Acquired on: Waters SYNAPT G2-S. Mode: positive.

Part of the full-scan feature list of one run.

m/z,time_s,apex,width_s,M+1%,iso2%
1100.484,386,2.3e4,8,-,-
1101.725,386,1.1e4,6,-,-
1112.310,386,8.0e3,5,-,-
1166.449,389,1.6e4,7,-,-
1170.198,389,1.2e4,7,-,-
1100.547,389,9.7e3,8,103,-
1100.368,389,7.2e3,7,113,-
1101.425,390,2.4e4,9,-,-
1107.600,390,1.8e4,7,-,-
1101.960,390,1.7e4,6,-,-
1097.836,390,1.2e4,4,-,-
1100.289,390,7.1e3,7,-,-
1097.770,390,6.9e3,11,-,-
1166.514,393,1.8e4,5,-,-
1169.513,393,1.7e4,5,180,-
1101.712,393,1.4e4,4,-,-
1170.263,393,1.3e4,10,-,-
1100.482,393,7.2e3,4,-,-
1100.236,393,6.4e3,6,36,-
1036.842,394,1.1e4,5,-,-
1040.172,394,8.6e3,5,-,-
1170.395,395,2.0e4,7,-,-
1170.143,395,1.6e4,6,-,-
1101.487,396,7.3e3,4,-,-
1166.386,397,8.3e3,7,-,-
1169.940,397,7.1e3,5,-,-
1170.075,397,6.9e3,8,-,-
1181.888,399,6.8e3,7,-,-
1040.562,401,1.7e4,8,-,-
1169.387,401,1.7e4,7,-,-
1039.626,401,1.4e4,6,-,-
1169.508,401,1.1e4,7,-,-
1170.259,401,7.9e3,5,-,-
1040.176,401,7.4e3,6,-,-
1169.313,407,1.8e4,5,42,-
1170.012,407,1.3e4,7,-,-
1170.258,407,1.0e4,7,-,-
1166.196,407,7.2e3,5,-,-
1101.423,408,1.3e4,4,-,-
1169.637,408,1.0e4,6,-,-
